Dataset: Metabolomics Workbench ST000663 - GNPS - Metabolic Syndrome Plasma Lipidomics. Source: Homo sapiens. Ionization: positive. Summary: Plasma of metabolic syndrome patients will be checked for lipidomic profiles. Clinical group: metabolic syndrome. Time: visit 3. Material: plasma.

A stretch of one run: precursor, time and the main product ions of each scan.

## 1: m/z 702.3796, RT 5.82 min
strong (>30%): 184.0740 371.0997
medium (5-30%): 267.0035 297.0840 341.0216 355.0711 429.0834 429.1088 445.1173 685.5562
weak (<5%): 223.0655 445.1368 667.1818

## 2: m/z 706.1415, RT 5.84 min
strong (>30%): 184.0737 185.0764
medium (5-30%): 186.0775
weak (<5%): 124.9998

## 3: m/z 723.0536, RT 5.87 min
strong (>30%): 723.0485
medium (5-30%): 502.4950 520.5070 521.5106 693.0078 693.5092
weak (<5%): 86.0986 184.0738 264.2681 280.2627 346.0144 462.7992 503.5072 638.4255 652.4389 656.4274 657.4532 682.4470 683.4692 720.2283 720.2492 720.7246

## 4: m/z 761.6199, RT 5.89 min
strong (>30%): 184.0728 703.5727

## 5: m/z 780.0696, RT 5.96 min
strong (>30%): 184.0733
medium (5-30%): 185.0766 186.0822 720.4649 757.5536 758.5594 759.5643
weak (<5%): 596.4784 761.5654

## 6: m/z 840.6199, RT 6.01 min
strong (>30%): 782.5659
medium (5-30%): 184.0727
weak (<5%): 822.6389

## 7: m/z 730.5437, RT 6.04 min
strong (>30%): 184.0740
medium (5-30%): 185.0768 712.5818
weak (<5%): 125.0006

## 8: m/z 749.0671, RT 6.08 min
strong (>30%): 184.0709 749.0675
medium (5-30%): 475.7980 476.3138 528.5048 719.5135

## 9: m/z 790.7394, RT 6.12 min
strong (>30%): 184.0732 369.3490 732.5496
medium (5-30%): 404.3871 649.5118

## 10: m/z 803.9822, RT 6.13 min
strong (>30%): 184.0728 782.5632 783.5690
medium (5-30%): 185.0761 413.2634 603.5305

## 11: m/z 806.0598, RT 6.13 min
strong (>30%): 184.0733

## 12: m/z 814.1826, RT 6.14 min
strong (>30%): 184.0748 478.3292 502.3154 526.3272 527.3325 550.3296 623.5088 624.5098 806.5616 807.5670 809.5734
medium (5-30%): 479.3218 551.3235 551.3463 599.5083 628.5363 685.4231 685.9315 754.5203 782.5547 786.4821 803.6074

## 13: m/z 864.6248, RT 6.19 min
strong (>30%): 806.5652
medium (5-30%): 184.0734 540.5311 864.6165
weak (<5%): 522.5209 526.3242

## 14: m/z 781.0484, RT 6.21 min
strong (>30%): 184.0728 758.5653 759.5714 760.5742 761.5779
medium (5-30%): 185.0756 186.0772 575.5031 597.4832 721.4753 762.5795

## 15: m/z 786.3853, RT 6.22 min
strong (>30%): 184.0726 185.0762 186.0784
medium (5-30%): 187.0793 758.5712 783.5640
weak (<5%): 759.5685 771.5786 784.5842

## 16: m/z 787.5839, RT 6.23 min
strong (>30%): 787.5844
medium (5-30%): 184.0725 185.0751 186.0779 758.5629 782.5704
weak (<5%): 187.0804

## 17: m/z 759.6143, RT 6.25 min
strong (>30%): 184.0732 185.0757
medium (5-30%): 125.0002 184.9626 757.1349
weak (<5%): 497.3415

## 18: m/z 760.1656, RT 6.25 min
strong (>30%): 184.0732 185.0760
medium (5-30%): 125.0001 757.1323

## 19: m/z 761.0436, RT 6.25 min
strong (>30%): 184.0736 185.0768
medium (5-30%): 125.0001 186.0779

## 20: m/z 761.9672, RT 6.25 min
strong (>30%): 184.0737 185.0765 186.0778
medium (5-30%): 759.1370
weak (<5%): 187.0806

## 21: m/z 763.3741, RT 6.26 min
strong (>30%): 184.0728 185.0744 186.0790
medium (5-30%): 124.9981 187.0782 758.5986

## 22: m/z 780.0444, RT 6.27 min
strong (>30%): 184.0729 758.5692 759.5709
medium (5-30%): 185.0769 760.5754

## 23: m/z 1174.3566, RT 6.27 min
strong (>30%): 758.5676 782.5652 808.5837
medium (5-30%): 184.0737 759.5765 783.5758 832.5821

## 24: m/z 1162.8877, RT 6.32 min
strong (>30%): 758.5669 759.5704 808.5811
medium (5-30%): 184.0727 782.5684 783.5710 784.5825 785.5862 809.5862

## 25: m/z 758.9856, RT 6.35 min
strong (>30%): 184.0734
medium (5-30%): 125.0004 756.1336
weak (<5%): 496.3388

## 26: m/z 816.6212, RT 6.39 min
strong (>30%): 184.0733 758.5640
medium (5-30%): 526.3221 675.5348 806.5743 808.5838 809.5986
weak (<5%): 631.5790

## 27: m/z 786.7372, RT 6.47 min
strong (>30%): 184.0732 185.0762
medium (5-30%): 186.0775 784.0665
weak (<5%): 124.9996

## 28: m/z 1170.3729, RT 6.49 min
strong (>30%): 772.5836 784.5841 1170.3632
medium (5-30%): 184.0741 731.6052 766.5813 785.5820 808.5832

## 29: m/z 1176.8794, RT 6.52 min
strong (>30%): 766.5749 767.5754 784.5837 785.5861
medium (5-30%): 184.0717 731.6110 742.5696 768.5765 772.5833 773.5817 786.5883 792.6003 796.5883 808.5787 809.5770 810.6025 811.5996
weak (<5%): 734.5841 743.5797

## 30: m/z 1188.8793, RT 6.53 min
strong (>30%): 766.5756 767.5765 784.5854 785.5894 808.5878 809.5890 810.6000
medium (5-30%): 184.0725 742.5746 772.5850 773.5865 786.5806 792.5879 793.5792 793.6157 796.5887 798.5817 811.6022
weak (<5%): 774.5789 775.5798 787.5983 806.5665

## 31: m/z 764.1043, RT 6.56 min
strong (>30%): 184.0739 579.5331 735.5786 742.5752
medium (5-30%): 185.0771 186.0785 253.2553 584.5609 601.5189 694.5084 705.4911 732.5981 733.6193 734.5704 736.5721 737.5849 738.5703 742.6056 743.5787 744.5836 753.5732 754.5820

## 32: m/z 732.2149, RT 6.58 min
strong (>30%): 184.0736

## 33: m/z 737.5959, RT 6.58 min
strong (>30%): 184.0730 185.0762
medium (5-30%): 124.9983 186.0788 187.0795
weak (<5%): 360.2627

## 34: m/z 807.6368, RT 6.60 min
strong (>30%): 184.0727 807.6273
weak (<5%): 185.0766 748.4886 785.5849

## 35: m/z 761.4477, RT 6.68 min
strong (>30%): 184.0731
medium (5-30%): 125.0000 185.0757 759.1402

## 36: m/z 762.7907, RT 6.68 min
strong (>30%): 184.0732 185.0762
medium (5-30%): 125.0002 186.0777 760.1446

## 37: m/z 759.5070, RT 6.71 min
strong (>30%): 184.0734
medium (5-30%): 185.0763

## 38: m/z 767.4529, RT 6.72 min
strong (>30%): 184.0732 626.5213 760.5804
medium (5-30%): 185.0782 578.5237 625.5067 625.5342 756.5885 757.6257

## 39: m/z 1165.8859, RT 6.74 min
strong (>30%): 760.5813 761.5872 810.5995
medium (5-30%): 184.0725 758.5670 762.6041 768.5851 769.5864 794.5983 811.5984 811.6330
weak (<5%): 782.5695 795.6186

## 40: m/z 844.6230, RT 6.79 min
strong (>30%): 184.0729 786.6011 844.6230
medium (5-30%): 834.5941 835.6068 836.6110
weak (<5%): 837.5994

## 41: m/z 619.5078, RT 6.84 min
strong (>30%): 619.5070
medium (5-30%): 299.1607 337.2272 353.2035 353.2235 409.2764 507.3768 563.4545
weak (<5%): 225.0887 241.1222 283.1286 297.1480 489.3643

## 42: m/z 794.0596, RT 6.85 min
strong (>30%): 652.5339
medium (5-30%): 184.0728 760.5794 786.6039
weak (<5%): 651.5240

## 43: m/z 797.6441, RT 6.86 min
strong (>30%): 184.0725 786.5967
medium (5-30%): 185.0749 502.3241 625.5102 749.5056 787.5966 788.6056 789.6136 790.6154
weak (<5%): 186.0765

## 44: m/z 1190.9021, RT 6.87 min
strong (>30%): 786.5972
medium (5-30%): 184.0725 774.5999 787.5991 808.5750 809.5864 810.5995
weak (<5%): 775.6022 809.6328

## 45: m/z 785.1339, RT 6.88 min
strong (>30%): 184.0731
medium (5-30%): 185.0763
weak (<5%): 124.9995

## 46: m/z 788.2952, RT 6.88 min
strong (>30%): 184.0729
medium (5-30%): 124.9993 185.0757

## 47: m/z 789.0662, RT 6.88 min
strong (>30%): 184.0729 185.0758
medium (5-30%): 186.0772
weak (<5%): 124.9994

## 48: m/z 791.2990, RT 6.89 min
strong (>30%): 184.0729 185.0748 186.0775
medium (5-30%): 124.9993 187.0800 605.5457 606.5519 777.6716 786.5921 787.6109 788.5927 788.6185
weak (<5%): 188.0852 776.6038

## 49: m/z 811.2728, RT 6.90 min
strong (>30%): 184.0730
weak (<5%): 185.0753

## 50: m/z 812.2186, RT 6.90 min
strong (>30%): 184.0728
medium (5-30%): 185.0755

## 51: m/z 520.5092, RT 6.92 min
strong (>30%): 236.2394 264.2742 282.2794 520.5143
medium (5-30%): 89.0664 133.0867 177.1084 264.2625 503.2951 504.1171
weak (<5%): 252.2663

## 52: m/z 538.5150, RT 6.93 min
strong (>30%): 281.0511 282.0508 283.0475 328.9641 417.0341 505.1041 520.5079 521.1351
medium (5-30%): 147.0639 149.0449 221.0838 223.0816 236.2355 264.2677 267.0160 299.0624 300.0598 301.0579 326.9678 341.0139 343.0156 416.0367

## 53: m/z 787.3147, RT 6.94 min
strong (>30%): 184.0731
medium (5-30%): 124.9997 185.0759

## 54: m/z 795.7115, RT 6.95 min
strong (>30%): 184.0732 786.5988 787.6019

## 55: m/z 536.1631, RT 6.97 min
strong (>30%): 281.0516 503.1064 519.1396 536.1643
medium (5-30%): 147.0663 149.0475 221.0800 265.0271 299.0637 326.9671 341.0193 415.0399
weak (<5%): 223.0595 248.9977

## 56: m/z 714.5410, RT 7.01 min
strong (>30%): 337.2712 378.2737 714.5395
medium (5-30%): 293.2771 441.3224 573.5219
weak (<5%): 460.2805 460.2926 551.4988

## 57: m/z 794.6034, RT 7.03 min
strong (>30%): 653.5485 794.5991
medium (5-30%): 184.0728

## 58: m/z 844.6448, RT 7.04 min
strong (>30%): 184.0722 786.5995
medium (5-30%): 659.6118
weak (<5%): 785.5500

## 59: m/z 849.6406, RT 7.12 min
strong (>30%): 762.5963 849.6354
medium (5-30%): 184.0736
weak (<5%): 185.0742

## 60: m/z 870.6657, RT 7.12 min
strong (>30%): 812.6105
medium (5-30%): 184.0725 870.6543

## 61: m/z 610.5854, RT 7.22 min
strong (>30%): 575.4910 610.5775
medium (5-30%): 59.0640 313.2682 338.2796 355.0726 574.4956 593.5230

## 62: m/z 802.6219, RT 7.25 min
strong (>30%): 802.6121
medium (5-30%): 184.0730 385.2723 418.3063
weak (<5%): 185.0770 186.0778 320.3308 508.2824 661.5533 784.5506 788.5978 788.6374 789.5997 789.6304 790.6153 791.6387 796.6115 797.6129 797.6384 798.6154 800.0075

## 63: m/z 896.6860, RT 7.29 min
strong (>30%): 838.6289
medium (5-30%): 184.0722
